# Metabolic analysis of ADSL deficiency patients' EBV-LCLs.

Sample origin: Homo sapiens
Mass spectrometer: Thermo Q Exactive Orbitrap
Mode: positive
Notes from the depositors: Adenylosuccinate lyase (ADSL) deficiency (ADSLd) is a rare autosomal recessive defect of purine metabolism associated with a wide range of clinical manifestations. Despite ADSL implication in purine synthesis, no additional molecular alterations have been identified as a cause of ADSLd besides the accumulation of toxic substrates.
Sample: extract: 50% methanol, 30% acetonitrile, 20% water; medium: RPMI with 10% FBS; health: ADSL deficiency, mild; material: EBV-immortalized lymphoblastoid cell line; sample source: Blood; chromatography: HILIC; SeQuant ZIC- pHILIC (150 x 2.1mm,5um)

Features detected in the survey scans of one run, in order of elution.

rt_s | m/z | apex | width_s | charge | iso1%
718 | 138.066 | 1.6e5 | 121 | - | -
718 | 232.140 | 1.5e5 | 6 | - | -
718 | 147.984 | 1.4e5 | 180 | - | -
718 | 305.949 | 1.0e5 | 5 | - | -
718 | 117.091 | 8.1e4 | 69 | - | -
720 | 194.118 | 3.1e5 | 373 | - | -
720 | 145.134 | 2.2e5 | 58 | - | -
720 | 559.158 | 2.1e5 | 4 | - | -
720 | 120.066 | 1.6e5 | 43 | - | -
720 | 185.092 | 1.3e5 | 384 | - | -
720 | 283.967 | 1.3e5 | 8 | - | -
720 | 270.181 | 1.1e5 | 9 | - | -
720 | 118.061 | 1.0e5 | 30 | - | -
720 | 220.004 | 9.4e4 | 8 | - | -
720 | 217.950 | 8.9e4 | 10 | - | -
720 | 215.023 | 7.9e4 | 25 | - | -
721 | 171.076 | 1.9e5 | 19 | - | -
721 | 215.103 | 1.2e5 | 43 | - | -
721 | 174.087 | 1.0e5 | 10 | - | -
721 | 158.118 | 9.1e4 | 67 | - | -
721 | 115.087 | 8.5e4 | 8 | - | -
721 | 382.865 | 8.5e4 | 14 | - | -
721 | 212.112 | 8.0e4 | 18 | - | -
722 | 111.117 | 7.9e5 | 73 | - | -
722 | 639.124 | 3.3e5 | 8 | 1 | 26
722 | 212.128 | 1.9e5 | 10 | - | -
722 | 167.082 | 1.7e5 | 239 | - | -
722 | 236.149 | 1.0e5 | 268 | - | -
722 | 105.954 | 1.0e5 | 97 | - | -
722 | 124.076 | 9.9e4 | 16 | - | -
722 | 196.097 | 9.3e4 | 54 | - | -
722 | 267.159 | 9.1e4 | 119 | - | -
722 | 172.133 | 8.4e4 | 92 | - | -
722 | 206.140 | 7.9e4 | 19 | - | -
724 | 188.092 | 2.4e5 | 397 | - | -
724 | 250.988 | 1.7e5 | 59 | - | -
724 | 293.098 | 1.4e5 | 17 | - | -
724 | 212.065 | 1.3e5 | 20 | - | -
724 | 174.076 | 1.2e5 | 353 | - | -
724 | 142.123 | 1.2e5 | 34 | - | -
724 | 610.183 | 1.1e5 | 57 | - | -
724 | 506.014 | 1.0e5 | 13 | - | -
724 | 252.159 | 8.9e4 | 86 | - | -
724 | 156.066 | 7.8e4 | 24 | - | -
726 | 324.059 | 4.0e5 | 11 | - | -
726 | 241.144 | 8.3e4 | 22 | - | -
727 | 229.118 | 1.2e5 | 38 | - | -
727 | 349.074 | 8.5e4 | 27 | - | -
729 | 450.019 | 3.6e5 | 18 | - | -
729 | 206.102 | 1.1e5 | 40 | - | -
729 | 205.082 | 1.1e5 | 6 | - | -
729 | 251.164 | 9.2e4 | 91 | - | -
729 | 115.075 | 8.1e4 | 64 | - | -
730 | 256.928 | 1.4e5 | 16 | - | -
730 | 288.253 | 1.0e5 | 41 | - | -
731 | 98.984 | 4.8e5 | 33 | - | -
731 | 176.961 | 2.8e5 | 25 | - | -
731 | 373.911 | 1.7e5 | 31 | - | -
731 | 430.862 | 1.4e5 | 39 | - | -
731 | 243.026 | 9.7e4 | 10 | - | -
732 | 184.048 | 2.0e5 | 9 | - | -
732 | 137.065 | 2.0e5 | 20 | - | -
732 | 116.011 | 7.8e4 | 19 | - | -
735 | 212.087 | 1.7e5 | 6 | - | -
735 | 190.957 | 8.8e4 | 27 | - | -
736 | 353.921 | 1.3e5 | 25 | - | -
736 | 279.686 | 1.1e5 | 9 | - | -
736 | 180.102 | 1.1e5 | 196 | - | -
737 | 447.068 | 7.7e5 | 9 | 1 | 11
737 | 188.958 | 9.7e4 | 29 | - | -
739 | 103.955 | 1.8e5 | 98 | - | -
739 | 175.083 | 1.3e5 | 9 | - | -
740 | 260.011 | 2.2e5 | 54 | - | -
740 | 221.138 | 8.6e4 | 37 | - | -
740 | 452.843 | 8.0e4 | 23 | - | -
741 | 416.860 | 3.7e5 | 25 | - | -
741 | 316.961 | 2.1e5 | 30 | - | -
741 | 191.066 | 1.7e5 | 10 | - | -
741 | 203.007 | 1.7e5 | 48 | - | -
741 | 166.086 | 1.1e5 | 68 | - | -
741 | 218.943 | 1.1e5 | 20 | - | -
741 | 169.097 | 1.0e5 | 56 | - | -
741 | 275.934 | 9.3e4 | 29 | - | -
741 | 283.175 | 9.0e4 | 9 | - | -
741 | 236.995 | 8.8e4 | 24 | - | -
741 | 226.180 | 8.2e4 | 25 | - | -
742 | 438.842 | 6.5e5 | 30 | - | -
742 | 336.894 | 3.4e5 | 31 | - | -
742 | 460.824 | 3.2e5 | 33 | - | -
742 | 433.887 | 2.4e5 | 23 | - | -
742 | 414.897 | 1.3e5 | 33 | - | -
742 | 183.102 | 1.1e5 | 384 | - | -
742 | 123.092 | 1.1e5 | 91 | - | -
742 | 133.061 | 9.7e4 | 80 | - | -
742 | 414.884 | 9.0e4 | 25 | - | -
742 | 482.806 | 8.5e4 | 20 | - | -
744 | 240.925 | 4.3e5 | 63 | - | -
744 | 218.984 | 4.1e5 | 50 | - | -
744 | 358.876 | 2.4e5 | 45 | - | -
744 | 148.087 | 1.5e5 | 159 | - | -
744 | 220.182 | 8.1e4 | 93 | - | -
745 | 452.394 | 1.1e5 | 129 | - | -
745 | 182.085 | 9.9e4 | 10 | - | -
745 | 528.839 | 8.5e4 | 26 | - | -
746 | 338.902 | 2.3e5 | 48 | - | -
746 | 115.095 | 2.1e5 | 23 | - | -
746 | 436.879 | 1.6e5 | 33 | - | -
746 | 534.855 | 9.4e4 | 30 | - | -
748 | 104.117 | 8.2e5 | 9 | - | -
748 | 104.137 | 3.0e5 | 14 | - | -
748 | 104.113 | 2.4e5 | 11 | - | -
748 | 161.092 | 8.7e4 | 328 | - | -
748 | 132.115 | 8.4e4 | 9 | - | -
748 | 231.134 | 8.4e4 | 67 | - | -
749 | 104.095 | 4.4e5 | 14 | - | -
749 | 364.342 | 9.4e4 | 9 | - | -
749 | 710.076 | 9.1e4 | 9 | - | -
750 | 405.009 | 8.6e5 | 10 | 1 | 10
750 | 104.118 | 5.9e5 | 5 | - | -
750 | 98.984 | 4.5e5 | 43 | - | -
750 | 706.512 | 3.0e5 | 21 | - | -
750 | 273.037 | 2.3e5 | 11 | - | -
750 | 228.123 | 1.7e5 | 72 | - | -
750 | 665.039 | 1.4e5 | 10 | - | -
750 | 291.048 | 1.2e5 | 7 | - | -
750 | 313.029 | 1.1e5 | 5 | - | -
750 | 212.109 | 9.7e4 | 18 | - | -
750 | 112.076 | 8.7e4 | 200 | - | -
750 | 212.179 | 8.2e4 | 10 | - | -
751 | 589.044 | 3.5e5 | 10 | - | -
751 | 212.106 | 2.4e5 | 10 | - | -
751 | 104.077 | 1.6e5 | 9 | - | -
751 | 611.025 | 1.4e5 | 9 | - | -
751 | 766.621 | 1.4e5 | 9 | - | -
751 | 380.337 | 1.1e5 | 14 | - | -
751 | 567.062 | 1.1e5 | 9 | - | -
751 | 220.118 | 1.0e5 | 81 | - | -
751 | 264.159 | 8.5e4 | 319 | - | -
752 | 720.080 | 1.3e5 | 19 | - | -
752 | 241.144 | 8.2e4 | 38 | - | -
754 | 618.199 | 6.0e5 | 23 | - | -
754 | 198.112 | 1.4e5 | 382 | - | -
754 | 134.045 | 1.3e5 | 11 | - | -
754 | 639.124 | 1.1e5 | 33 | - | -
754 | 214.107 | 9.3e4 | 79 | - | -
755 | 618.073 | 8.4e5 | 28 | - | -
755 | 706.369 | 5.5e5 | 20 | - | -
755 | 291.130 | 5.3e5 | 9 | - | -
755 | 212.084 | 2.3e5 | 29 | - | -
755 | 618.574 | 1.9e5 | 5 | - | -
755 | 190.098 | 1.7e5 | 102 | - | -
755 | 177.051 | 1.1e5 | 8 | - | -
755 | 223.133 | 9.7e4 | 38 | - | -
755 | 275.258 | 8.7e4 | 51 | - | -
756 | 706.082 | 5.9e5 | 23 | - | -
756 | 823.762 | 2.2e5 | 16 | - | -
756 | 257.149 | 2.0e5 | 142 | - | -
756 | 212.127 | 1.4e5 | 15 | - | -
756 | 537.166 | 1.0e5 | 42 | - | -
756 | 164.136 | 8.0e4 | 19 | - | -
758 | 193.134 | 1.5e5 | 147 | - | -
759 | 617.948 | 8.4e5 | 26 | - | -
759 | 124.076 | 8.7e4 | 200 | - | -
760 | 364.065 | 5.8e5 | 10 | 1 | 15
760 | 617.823 | 5.4e5 | 26 | 2 | 69
760 | 705.939 | 5.3e5 | 20 | - | -
760 | 617.697 | 2.4e5 | 18 | - | -
760 | 152.057 | 1.7e5 | 10 | - | -
760 | 823.595 | 1.6e5 | 28 | 3 | 138
760 | 186.113 | 1.2e5 | 206 | - | -
760 | 386.047 | 1.1e5 | 8 | - | -
761 | 706.225 | 6.5e5 | 21 | - | -
761 | 618.449 | 2.5e5 | 20 | - | -
761 | 823.428 | 2.0e5 | 16 | 2 | 113
761 | 181.122 | 9.8e4 | 21 | - | -
761 | 112.120 | 8.0e4 | 20 | - | -
761 | 158.118 | 7.9e4 | 26 | - | -
763 | 183.975 | 3.2e5 | 161 | - | -
763 | 705.796 | 2.3e5 | 28 | 1 | 43
763 | 251.175 | 1.1e5 | 132 | - | -
763 | 212.078 | 7.9e4 | 9 | - | -
764 | 262.907 | 6.8e5 | 112 | - | -
764 | 260.197 | 2.7e5 | 14 | - | -
764 | 380.858 | 2.0e5 | 32 | - | -
764 | 556.838 | 1.0e5 | 26 | - | -
765 | 478.835 | 1.3e5 | 47 | - | -
765 | 218.102 | 1.1e5 | 337 | - | -
765 | 280.164 | 9.5e4 | 143 | - | -
766 | 374.107 | 7.0e5 | 10 | - | -
766 | 391.109 | 1.6e5 | 10 | - | -
766 | 243.072 | 1.3e5 | 10 | - | -
766 | 620.073 | 1.2e5 | 21 | - | -
766 | 261.037 | 9.5e4 | 6 | - | -
768 | 382.866 | 2.3e5 | 85 | - | -
768 | 458.861 | 2.2e5 | 30 | - | -
768 | 397.096 | 1.2e5 | 6 | - | -
768 | 140.082 | 9.9e4 | 28 | - | -
768 | 619.947 | 9.9e4 | 24 | - | -
769 | 484.277 | 2.0e5 | 10 | - | -
769 | 708.368 | 9.3e4 | 18 | - | -
769 | 823.259 | 7.8e4 | 6 | - | -
770 | 360.884 | 2.4e5 | 42 | - | -
770 | 122.071 | 2.4e5 | 19 | - | -
770 | 144.048 | 1.6e5 | 18 | - | -
770 | 225.148 | 9.3e4 | 91 | - | -
770 | 139.098 | 8.9e4 | 18 | - | -
770 | 98.060 | 7.9e4 | 25 | - | -
771 | 277.103 | 4.5e5 | 9 | - | -
771 | 258.663 | 1.8e5 | 16 | - | -
771 | 480.843 | 1.3e5 | 32 | - | -
771 | 138.091 | 8.5e4 | 61 | - | -
771 | 212.061 | 8.3e4 | 20 | - | -
773 | 405.009 | 2.5e5 | 14 | - | -
773 | 426.991 | 1.6e5 | 15 | - | -
773 | 154.086 | 1.2e5 | 303 | - | -
773 | 182.118 | 9.4e4 | 19 | - | -
774 | 422.036 | 6.6e5 | 15 | 1 | 17
774 | 205.155 | 1.2e5 | 25 | - | -
774 | 196.097 | 9.1e4 | 35 | - | -
774 | 305.098 | 8.8e4 | 5 | - | -
774 | 372.545 | 8.0e4 | 9 | - | -
775 | 744.082 | 1.7e5 | 11 | - | -
775 | 681.212 | 1.1e5 | 23 | - | -
775 | 500.817 | 1.0e5 | 29 | - | -
775 | 242.158 | 8.1e4 | 30 | - | -
776 | 154.044 | 8.5e4 | 48 | - | -
783 | 613.159 | 4.6e5 | 11 | 1 | 22
783 | 710.793 | 3.4e5 | 31 | - | -
783 | 713.073 | 8.6e4 | 12 | - | -
783 | 291.082 | 8.4e4 | 6 | - | -
784 | 723.646 | 1.2e5 | 14 | - | -
784 | 212.112 | 1.1e5 | 14 | - | -
785 | 621.820 | 6.6e5 | 20 | - | -
785 | 529.988 | 2.8e5 | 20 | - | -
785 | 525.030 | 2.1e5 | 25 | - | -
785 | 134.118 | 1.2e5 | 19 | - | -
785 | 78.881 | 9.8e4 | 34 | - | -
785 | 212.178 | 8.7e4 | 20 | - | -
787 | 212.085 | 4.7e5 | 44 | - | -
787 | 212.126 | 1.9e5 | 32 | - | -
787 | 307.083 | 1.9e5 | 15 | - | -
787 | 215.094 | 1.8e5 | 46 | - | -
787 | 196.080 | 1.8e5 | 53 | - | -
787 | 844.753 | 1.8e5 | 9 | - | -
787 | 724.361 | 1.7e5 | 13 | - | -
787 | 262.051 | 1.5e5 | 28 | - | -
787 | 342.202 | 1.3e5 | 33 | - | -
787 | 168.069 | 1.2e5 | 13 | - | -
787 | 212.067 | 1.1e5 | 11 | - | -
788 | 827.755 | 8.9e5 | 27 | 1 | 78
788 | 621.068 | 7.1e5 | 37 | - | -
788 | 191.111 | 2.4e5 | 78 | - | -
788 | 176.092 | 1.9e5 | 310 | - | -
788 | 724.074 | 1.8e5 | 28 | - | -
788 | 703.503 | 1.3e5 | 17 | - | -
788 | 703.645 | 1.2e5 | 14 | - | -
788 | 703.787 | 1.1e5 | 8 | - | -
788 | 794.578 | 1.0e5 | 11 | - | -
788 | 78.897 | 1.0e5 | 28 | - | -
788 | 681.069 | 9.4e4 | 5 | - | -
788 | 832.253 | 8.8e4 | 5 | - | -
788 | 148.080 | 8.6e4 | 51 | - | -
788 | 179.128 | 8.2e4 | 46 | - | -
789 | 828.924 | 4.3e5 | 33 | - | -
789 | 746.098 | 2.6e5 | 10 | - | -
789 | 570.999 | 2.4e5 | 25 | - | -
789 | 723.931 | 2.4e5 | 20 | - | -
789 | 844.585 | 1.6e5 | 28 | - | -
789 | 705.501 | 1.2e5 | 9 | - | -
789 | 699.499 | 1.1e5 | 18 | - | -
789 | 211.108 | 8.4e4 | 144 | - | -
789 | 78.913 | 8.1e4 | 17 | - | -
790 | 212.087 | 4.3e5 | 46 | - | -
790 | 723.788 | 1.5e5 | 20 | - | -
790 | 444.032 | 1.3e5 | 8 | - | -
790 | 212.181 | 1.0e5 | 27 | - | -
790 | 113.071 | 8.0e4 | 15 | - | -
790 | 306.181 | 7.9e4 | 30 | - | -
792 | 212.082 | 1.3e5 | 30 | - | -
792 | 252.159 | 8.9e4 | 45 | - | -
793 | 98.984 | 3.7e5 | 10 | - | -
793 | 404.025 | 3.2e5 | 16 | - | -
793 | 212.106 | 3.2e5 | 41 | - | -
793 | 112.051 | 3.2e5 | 22 | - | -
793 | 195.088 | 2.9e5 | 76 | - | -
793 | 830.587 | 2.5e5 | 25 | 2 | 90
793 | 622.071 | 2.3e5 | 9 | - | -
793 | 158.081 | 2.2e5 | 399 | - | -
793 | 701.781 | 1.8e5 | 8 | - | -
793 | 832.086 | 1.4e5 | 36 | - | -
793 | 137.059 | 1.3e5 | 39 | - | -
793 | 844.919 | 1.1e5 | 25 | - | -
793 | 559.158 | 9.1e4 | 24 | - | -
794 | 175.144 | 3.7e5 | 11 | - | -
794 | 844.418 | 2.4e5 | 19 | - | -
794 | 146.081 | 2.3e5 | 394 | - | -
794 | 270.148 | 2.0e5 | 43 | - | -
794 | 724.217 | 1.7e5 | 24 | - | -
794 | 212.062 | 1.6e5 | 23 | - | -
794 | 707.644 | 1.3e5 | 29 | - | -
794 | 120.066 | 1.3e5 | 61 | - | -
794 | 168.069 | 1.3e5 | 22 | - | -
794 | 831.256 | 1.2e5 | 42 | 3 | 174
794 | 86.096 | 1.2e5 | 28 | - | -
794 | 200.128 | 1.2e5 | 248 | - | -
794 | 246.134 | 1.2e5 | 99 | - | -
794 | 829.258 | 1.1e5 | 25 | - | -
794 | 177.087 | 9.1e4 | 103 | - | -
794 | 221.138 | 8.7e4 | 8 | - | -
794 | 286.201 | 8.3e4 | 161 | - | -
794 | 212.115 | 7.9e4 | 6 | - | -
795 | 621.945 | 2.7e5 | 16 | - | -
795 | 829.092 | 1.9e5 | 23 | - | -
795 | 263.087 | 1.3e5 | 8 | - | -
795 | 712.791 | 1.3e5 | 36 | - | -
795 | 164.921 | 1.1e5 | 24 | - | -
795 | 142.939 | 1.1e5 | 19 | - | -
795 | 212.011 | 1.0e5 | 54 | - | -
795 | 191.128 | 9.6e4 | 400 | - | -
797 | 315.158 | 2.9e5 | 48 | - | -
797 | 831.752 | 2.1e5 | 38 | - | -
797 | 623.192 | 2.0e5 | 22 | - | -
797 | 623.569 | 1.8e5 | 30 | - | -
797 | 820.749 | 9.2e4 | 18 | - | -
797 | 699.355 | 8.7e4 | 10 | - | -
797 | 155.107 | 8.5e4 | 13 | - | -
798 | 262.898 | 1.4e5 | 19 | - | -
798 | 270.181 | 1.4e5 | 97 | - | -
799 | 712.219 | 5.1e5 | 33 | - | -
799 | 712.649 | 2.4e5 | 33 | - | -
799 | 249.072 | 1.9e5 | 6 | - | -
801 | 830.921 | 2.6e5 | 34 | - | -
801 | 623.443 | 2.2e5 | 33 | - | -
802 | 712.506 | 4.4e5 | 19 | - | -
802 | 712.362 | 4.4e5 | 34 | - | -
803 | 623.318 | 2.4e5 | 18 | - | -
803 | 832.253 | 9.3e4 | 13 | - | -
804 | 98.984 | 3.9e5 | 8 | - | -
804 | 250.988 | 9.3e4 | 148 | - | -
804 | 262.124 | 8.1e4 | 23 | - | -
806 | 711.932 | 2.1e5 | 10 | - | -
806 | 139.050 | 1.7e5 | 76 | - | -
806 | 623.694 | 1.7e5 | 18 | - | -
806 | 111.044 | 1.4e5 | 386 | - | -
806 | 300.892 | 8.8e4 | 67 | - | -
807 | 212.106 | 2.9e5 | 10 | - | -
807 | 170.081 | 2.0e5 | 371 | - | -
807 | 212.127 | 1.5e5 | 16 | - | -
807 | 703.646 | 9.3e4 | 11 | - | -
807 | 164.057 | 8.7e4 | 14 | - | -
807 | 118.061 | 7.8e4 | 38 | - | -
808 | 703.502 | 1.1e5 | 9 | - | -
808 | 246.110 | 1.0e5 | 37 | - | -
809 | 830.421 | 1.2e5 | 42 | 3 | 204
809 | 723.930 | 9.6e4 | 15 | - | -
809 | 109.076 | 8.9e4 | 196 | - | -
812 | 712.076 | 3.3e5 | 34 | - | -
812 | 364.203 | 9.9e4 | 6 | - | -
813 | 261.121 | 5.0e5 | 157 | - | -
813 | 156.077 | 1.5e5 | 55 | - | -
813 | 399.145 | 1.3e5 | 45 | - | -
814 | 714.809 | 1.6e5 | 13 | - | -
814 | 831.420 | 1.4e5 | 47 | - | -
816 | 103.087 | 1.9e5 | 20 | - | -
816 | 297.916 | 1.0e5 | 37 | - | -
816 | 350.987 | 8.1e4 | 15 | - | -
817 | 212.106 | 2.3e5 | 17 | - | -
817 | 268.104 | 1.5e5 | 150 | - | -
817 | 199.108 | 1.2e5 | 380 | - | -
818 | 198.124 | 1.3e5 | 186 | - | -
820 | 164.128 | 6.6e5 | 18 | - | -
820 | 98.984 | 3.6e5 | 20 | - | -
820 | 606.084 | 8.5e4 | 8 | - | -
820 | 156.066 | 8.0e4 | 23 | - | -
821 | 714.559 | 1.9e5 | 28 | - | -
821 | 220.925 | 1.0e5 | 155 | - | -
821 | 404.848 | 9.6e4 | 43 | - | -
822 | 205.155 | 1.0e5 | 10 | - | -
822 | 319.898 | 8.2e4 | 94 | - | -
823 | 444.032 | 2.0e5 | 26 | - | -
825 | 714.643 | 1.9e5 | 14 | - | -
826 | 212.109 | 8.1e4 | 29 | - | -
826 | 506.958 | 8.0e4 | 18 | - | -
826 | 143.107 | 7.8e4 | 32 | - | -
827 | 192.123 | 1.5e5 | 20 | - | -
827 | 779.518 | 1.3e5 | 45 | - | -
829 | 177.102 | 7.4e5 | 28 | - | -
829 | 139.050 | 1.3e5 | 10 | - | -
829 | 140.071 | 1.3e5 | 165 | - | -
829 | 327.001 | 9.6e4 | 14 | - | -
829 | 251.164 | 8.0e4 | 46 | - | -
830 | 714.894 | 1.4e5 | 15 | - | -
830 | 388.190 | 1.1e5 | 26 | - | -
830 | 779.700 | 8.9e4 | 15 | - | -
831 | 502.002 | 3.6e5 | 24 | - | -
831 | 714.809 | 1.4e5 | 19 | - | -
831 | 110.060 | 1.3e5 | 289 | - | -
832 | 212.104 | 1.9e5 | 32 | - | -
834 | 464.081 | 2.2e5 | 11 | - | -
834 | 484.976 | 1.5e5 | 20 | - | -
